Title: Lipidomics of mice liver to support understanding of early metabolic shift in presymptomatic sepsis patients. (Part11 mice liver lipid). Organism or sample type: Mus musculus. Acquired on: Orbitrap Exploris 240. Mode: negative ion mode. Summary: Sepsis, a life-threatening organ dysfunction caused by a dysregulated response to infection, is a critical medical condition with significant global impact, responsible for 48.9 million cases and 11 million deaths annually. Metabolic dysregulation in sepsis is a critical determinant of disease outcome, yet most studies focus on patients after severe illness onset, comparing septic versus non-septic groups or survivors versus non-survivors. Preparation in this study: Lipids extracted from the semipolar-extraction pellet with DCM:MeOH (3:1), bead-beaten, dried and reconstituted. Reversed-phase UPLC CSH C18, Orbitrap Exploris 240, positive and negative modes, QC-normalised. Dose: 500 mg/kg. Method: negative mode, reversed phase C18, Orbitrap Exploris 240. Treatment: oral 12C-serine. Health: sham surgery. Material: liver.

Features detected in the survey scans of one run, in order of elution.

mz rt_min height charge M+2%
821.480 10.87 1.0e5 1 -
847.581 10.87 9.2e4 1 -
1138.431 10.87 6.6e4 1 -
802.496 10.87 6.5e4 - -
924.508 10.87 6.3e4 - -
876.518 10.87 6.2e4 - -
868.485 10.87 5.8e4 1 -
957.467 10.87 5.6e4 1 -
704.515 10.87 5.5e4 - -
318.023 10.87 5.3e4 - -
788.367 10.88 1.0e5 1 34
565.281 10.88 9.9e4 - -
904.512 10.88 9.9e4 - -
274.960 10.88 8.9e4 - -
930.456 10.88 7.0e4 1 54
857.524 10.88 6.8e4 - -
894.487 10.88 6.2e4 - -
970.587 10.88 5.4e4 - -
941.577 10.88 5.1e4 - -
976.541 10.88 4.8e4 - -
947.507 10.88 4.7e4 - -
239.949 10.89 2.3e5 - -
225.897 10.89 2.0e5 - -
241.946 10.89 9.2e4 - -
313.968 10.89 8.9e4 - -
225.799 10.89 7.6e4 - -
271.921 10.89 7.6e4 - -
205.988 10.89 7.1e4 - -
787.373 10.89 6.4e4 - -
246.965 10.89 5.7e4 - -
231.871 10.89 5.0e4 - -
318.937 10.89 4.7e4 - -
840.507 10.91 1.6e5 1 -
1002.454 10.91 1.2e5 1 25
862.488 10.91 1.0e5 - -
827.512 10.91 9.0e4 - -
1486.084 10.91 4.7e4 1 -
252.997 10.92 2.1e5 - -
846.577 10.92 1.5e5 - -
1008.471 10.92 1.4e5 1 -
987.568 10.92 1.2e5 1 -
946.501 10.92 9.3e4 - -
1070.442 10.92 9.0e4 1 -
908.570 10.92 8.5e4 - -
543.224 10.92 6.7e4 - -
1184.510 10.92 6.4e4 - -
460.104 10.92 5.7e4 - -
946.438 10.92 5.6e4 1 -
956.458 10.92 5.4e4 - -
391.031 10.92 5.3e4 - -
742.452 10.92 5.2e4 - -
998.446 10.92 5.0e4 1 -
222.985 10.92 4.9e4 - -
905.516 10.92 4.9e4 - -
467.190 10.92 4.9e4 - -
1054.552 10.93 1.6e5 1 28
826.501 10.93 9.4e4 - -
1076.461 10.93 6.0e4 1 -
295.043 10.93 5.0e4 - -
1060.569 10.93 4.9e4 1 -
258.952 10.93 4.6e4 - -
607.328 10.94 1.7e5 1 17
992.581 10.94 1.5e5 1 -
801.500 10.94 7.8e4 - -
914.564 10.94 7.0e4 - -
873.595 10.94 5.6e4 - -
940.568 10.94 5.6e4 - -
838.596 10.94 5.3e4 - -
769.558 10.95 2.4e5 - -
204.974 10.95 1.7e5 - -
1122.540 10.95 7.6e4 - -
1116.522 10.95 5.2e4 - -
254.957 10.96 1.4e5 - -
297.003 10.96 5.7e4 - -
212.946 10.96 5.4e4 - -
261.892 10.98 1.4e5 - -
770.561 10.98 6.5e4 - -
842.530 10.98 4.9e4 - -
818.532 10.99 4.8e4 - -
882.620 11.02 1.0e5 1 16
790.596 11.07 1.8e5 1 15
804.552 11.16 1.3e5 1 15
845.610 11.16 7.3e4 1 -
844.607 11.21 1.6e5 - -
776.559 11.24 9.0e4 - -
200.859 11.43 8.0e4 - -
524.850 11.45 5.1e4 - -
560.819 11.49 5.1e4 - -
840.611 11.49 5.1e4 - -
242.898 11.55 8.1e4 - -
200.859 11.55 6.5e4 - -
848.542 11.55 5.9e4 1 -
810.369 11.55 5.8e4 1 59
352.854 11.56 1.0e5 - -
800.340 11.57 1.3e5 1 87
801.473 11.57 6.2e4 - -
200.859 11.63 1.7e5 - -
231.932 11.66 2.4e5 - -
229.920 11.66 2.2e5 - -
352.854 11.66 1.6e5 - -
241.946 11.66 1.6e5 - -
227.894 11.66 1.4e5 - -
205.988 11.66 1.0e5 - -
252.927 11.66 9.8e4 - -
313.968 11.66 8.1e4 - -
307.936 11.66 7.8e4 - -
239.903 11.66 6.9e4 - -
361.889 11.66 6.0e4 - -
793.558 11.67 1.4e5 1 -
446.846 11.67 6.3e4 - -
912.593 11.67 5.7e4 1 -
700.528 11.69 5.4e4 - -
899.516 11.70 4.9e4 1 -
248.900 11.72 1.3e5 - -
904.528 11.73 5.4e4 1 -
836.541 11.74 1.5e5 1 16
898.513 11.74 9.6e4 - -
966.500 11.74 5.6e4 1 -
200.859 11.77 8.1e4 - -
299.866 11.77 5.9e4 - -
826.356 11.81 5.6e4 1 -
828.354 11.82 6.6e4 - -
586.820 11.84 5.2e4 - -
818.531 11.86 7.3e4 1 -
882.622 11.87 1.4e5 1 15
856.606 11.91 1.0e5 - -
857.609 11.95 6.4e4 1 -
906.622 11.96 1.3e5 1 -
803.628 11.97 2.0e5 1 -
310.870 11.98 6.6e4 - -
776.559 12.00 8.5e4 - -
897.632 12.00 6.1e4 1 -
204.957 12.04 5.3e4 - -
848.543 12.05 6.1e4 1 -
278.908 12.06 5.6e4 - -
305.917 12.08 5.4e4 - -
706.821 12.11 8.0e4 - -
874.578 12.11 5.0e4 1 -
372.901 12.12 2.2e5 - -
492.898 12.15 5.6e4 - -
230.843 12.17 5.6e4 - -
632.817 12.19 5.6e4 - -
322.887 12.21 7.9e4 - -
352.854 12.21 7.5e4 - -
418.894 12.22 5.9e4 - -
592.837 12.24 5.4e4 - -
296.882 12.36 5.4e4 - -
638.834 12.38 1.2e5 - -
200.859 12.39 6.0e4 - -
726.325 12.40 8.4e4 - -
297.869 12.40 5.8e4 - -
728.322 12.42 7.8e4 1 41
456.862 12.44 5.6e4 - -
822.578 12.47 8.3e4 - -
726.544 12.47 7.8e4 1 -
752.560 12.47 6.8e4 1 -
923.646 12.47 6.1e4 1 -
777.474 12.48 9.5e4 1 -
773.500 12.48 5.6e4 1 -
776.341 12.49 1.4e5 1 102
434.872 12.49 1.2e5 - -
705.512 12.49 6.3e4 1 -
1098.540 12.49 5.4e4 1 32
780.336 12.49 4.9e4 1 -
786.369 12.50 7.4e4 1 55
823.581 12.50 5.5e4 - -
884.569 12.50 5.3e4 1 -
968.580 12.51 9.9e4 - -
1030.551 12.51 9.4e4 1 -
962.564 12.52 1.6e5 1 24
257.819 12.52 1.5e5 - -
890.565 12.52 5.1e4 1 51
218.817 12.54 7.8e4 - -
901.597 12.55 1.3e5 1 -
756.554 12.55 9.0e4 - -
221.889 12.55 7.2e4 - -
489.829 12.55 5.8e4 - -
512.166 12.56 6.3e4 - -
830.646 12.56 5.9e4 - -
225.897 12.59 1.6e5 - -
239.949 12.59 1.5e5 - -
829.643 12.59 1.2e5 - -
209.834 12.59 1.1e5 - -
303.939 12.59 9.2e4 - -
220.814 12.59 7.8e4 - -
227.894 12.59 6.8e4 - -
241.946 12.59 6.2e4 - -
219.892 12.60 6.7e4 - -
316.887 12.67 6.7e4 - -
365.884 12.71 7.1e4 - -
378.858 12.72 6.0e4 - -
356.923 12.73 7.4e4 - -
804.354 12.74 5.8e4 - -
754.338 12.77 7.3e4 1 -
794.570 12.78 2.6e5 1 14
753.473 12.78 5.8e4 - -
802.356 12.79 5.8e4 - -
502.859 12.80 1.4e5 - -
768.554 12.81 8.2e4 - -
554.869 12.81 5.8e4 - -
244.895 12.81 5.0e4 - -
700.804 12.81 5.0e4 - -
611.545 12.82 5.0e4 1 -
819.574 12.85 6.3e4 - -
305.936 12.85 5.3e4 - -
570.846 12.86 1.7e5 - -
908.638 12.87 6.2e4 1 -
818.570 12.89 1.1e5 - -
600.513 12.90 6.7e4 - -
950.610 12.90 5.3e4 - -
883.625 12.91 2.1e5 - -
610.542 12.91 1.4e5 - -
628.806 12.91 5.4e4 - -
486.882 12.98 5.5e4 - -
728.560 13.05 6.3e4 1 -
775.347 13.08 1.2e5 - -
430.859 13.08 8.4e4 - -
312.172 13.08 7.5e4 - -
274.960 13.08 5.7e4 - -
762.369 13.09 2.0e5 1 69
756.336 13.09 1.7e5 1 -
699.505 13.09 7.2e4 - -
265.148 13.09 5.7e4 - -
774.808 13.09 4.7e4 - -
680.515 13.10 2.2e5 - -
671.485 13.10 1.6e5 1 39
797.481 13.10 1.4e5 1 -
748.502 13.10 1.2e5 - -
777.345 13.10 7.7e4 - -
496.103 13.10 5.2e4 - -
248.849 13.10 5.1e4 - -
798.347 13.10 5.0e4 - -
670.486 13.10 4.8e4 - -
294.885 13.11 1.5e5 - -
803.456 13.11 7.4e4 1 -
725.478 13.11 6.2e4 - -
820.585 13.11 6.0e4 - -
293.179 13.11 5.4e4 - -
698.502 13.12 1.2e5 - -
776.350 13.12 4.7e4 - -
339.200 13.13 1.9e5 - -
494.106 13.13 1.3e5 1 -
321.904 13.13 1.1e5 - -
305.215 13.14 5.3e4 - -
502.137 13.16 1.8e5 1 -
816.612 13.16 1.1e5 - -
890.627 13.16 4.9e4 1 -
826.641 13.18 2.0e5 1 -
884.638 13.18 1.7e5 - -
800.625 13.18 1.5e5 1 -
848.593 13.18 1.3e5 1 32
994.597 13.18 1.3e5 1 26
988.580 13.18 1.2e5 1 -
880.529 13.18 8.7e4 1 -
952.626 13.18 5.6e4 - -
874.512 13.18 5.6e4 1 -
910.585 13.18 4.9e4 - -
636.557 13.19 2.1e5 1 -
817.615 13.19 9.5e4 1 -
259.934 13.19 8.4e4 - -
1124.554 13.19 8.2e4 1 -
752.559 13.19 7.3e4 1 -
790.596 13.19 7.1e4 1 -
543.224 13.19 6.8e4 - -
271.921 13.19 5.6e4 - -
802.513 13.19 5.1e4 - -
812.542 13.20 1.8e5 1 -
724.518 13.20 1.3e5 1 -
212.911 13.20 1.1e5 - -
801.362 13.20 8.6e4 1 74
829.471 13.20 8.5e4 1 -
704.544 13.20 6.8e4 - -
875.613 13.20 6.2e4 1 -
653.547 13.21 1.9e5 1 -
706.530 13.21 1.9e5 - -
788.385 13.21 1.6e5 1 60
823.496 13.21 1.5e5 1 -
697.500 13.21 1.4e5 - -
774.518 13.21 1.3e5 - -
626.528 13.21 1.3e5 1 31
782.352 13.21 1.2e5 1 -
504.135 13.21 1.1e5 - -
1056.567 13.21 9.1e4 1 -
512.166 13.21 6.9e4 1 48
916.581 13.21 6.9e4 1 -
906.543 13.21 6.3e4 - -
751.495 13.21 5.7e4 - -
653.492 13.21 5.3e4 - -
730.560 13.22 1.6e5 1 -
679.562 13.22 1.2e5 1 -
838.557 13.22 1.2e5 1 -
465.247 13.22 8.4e4 - -
675.550 13.22 6.3e4 - -
378.275 13.22 5.9e4 - -
561.229 13.22 5.7e4 - -
394.892 13.22 5.5e4 - -
652.544 13.23 2.3e5 - -
1207.714 13.23 8.1e4 1 -
507.294 13.23 7.1e4 - -
379.156 13.24 4.8e4 - -
1041.604 13.24 4.8e4 - -
911.647 13.26 1.8e5 1 -
979.634 13.26 7.8e4 1 -
888.574 13.26 6.7e4 1 -
973.615 13.26 5.4e4 - -
879.545 13.26 5.4e4 - -
579.334 13.26 4.7e4 - -
930.545 13.27 1.6e5 1 20
924.528 13.27 1.4e5 1 -
992.515 13.27 1.1e5 1 -
852.529 13.27 1.1e5 1 -
998.533 13.27 7.1e4 - -
833.625 13.27 4.9e4 - -
618.221 13.27 4.8e4 - -
878.534 13.27 4.7e4 - -
834.633 13.27 4.7e4 - -
885.633 13.28 1.4e5 1 -
875.686 13.28 5.7e4 1 -
509.237 13.28 5.2e4 - -
1060.503 13.28 4.8e4 1 -
852.656 13.30 1.3e5 1 -
201.071 13.30 6.1e4 - -
842.628 13.30 6.1e4 - -
920.644 13.30 5.2e4 - -
826.642 13.32 5.7e4 - -
892.642 13.32 5.2e4 - -
705.579 13.33 6.8e4 1 -
616.224 13.33 6.4e4 1 -
688.588 13.34 1.9e5 1 -
678.559 13.34 1.5e5 - -
797.586 13.34 9.8e4 - -
566.835 13.34 6.5e4 - -
756.575 13.34 5.4e4 1 -
609.557 13.35 1.9e5 1 -
599.529 13.35 9.6e4 1 40
384.875 13.35 5.7e4 - -
626.548 13.36 8.8e4 1 -
677.544 13.36 8.6e4 - -
884.638 13.38 2.0e5 - -
846.623 13.38 1.3e5 1 20
622.535 13.38 4.8e4 1 -
846.564 13.39 6.6e4 1 -
828.591 13.39 5.4e4 1 -
792.612 13.39 5.1e4 - -
866.628 13.39 4.7e4 - -
870.562 13.40 7.2e4 1 -
701.566 13.40 4.7e4 - -
504.864 13.43 8.0e4 - -
395.908 13.43 7.4e4 - -
327.921 13.43 7.2e4 - -
370.886 13.43 6.5e4 - -
640.839 13.43 5.2e4 - -
702.810 13.43 4.8e4 - -
692.340 13.46 2.1e5 1 -
644.850 13.46 8.8e4 - -
572.852 13.47 6.4e4 - -
712.838 13.47 6.2e4 - -
650.573 13.48 2.0e5 1 -
624.557 13.48 1.1e5 1 -
640.544 13.48 1.1e5 - -
641.547 13.48 9.8e4 1 -
667.562 13.48 9.3e4 1 -
614.529 13.48 5.7e4 1 50
718.560 13.48 5.4e4 1 -
663.550 13.48 4.9e4 - -
452.922 13.49 6.2e4 - -
234.912 13.49 4.8e4 - -
582.880 13.50 9.5e4 - -
650.868 13.50 6.1e4 - -
598.854 13.50 4.8e4 - -
436.877 13.51 9.3e4 - -
868.643 13.51 8.3e4 1 -
780.591 13.51 6.6e4 1 -
805.591 13.51 5.6e4 - -
634.822 13.51 5.4e4 - -
840.656 13.54 8.0e4 - -
814.640 13.55 8.0e4 - -
796.586 13.56 5.8e4 - -
608.331 13.58 2.0e5 - -
666.560 13.58 1.5e5 1 -
1191.594 13.58 1.3e5 1 -
974.648 13.58 1.2e5 - -
535.288 13.58 1.0e5 - -
467.190 13.58 9.5e4 - -
1139.580 13.58 7.9e4 1 -
391.031 13.58 7.3e4 - -
1136.577 13.58 6.6e4 - -
1114.580 13.58 6.5e4 - -
1040.644 13.58 5.6e4 - -
942.648 13.59 2.5e5 1 -
203.074 13.59 2.1e5 - -
744.576 13.59 2.0e5 - -
201.071 13.59 1.9e5 - -
804.590 13.59 1.2e5 - -
999.601 13.59 1.2e5 1 -
931.615 13.59 1.2e5 - -
932.620 13.59 1.1e5 - -
977.602 13.59 1.0e5 1 67
1259.582 13.59 9.4e4 - -
227.494 13.59 8.9e4 - -
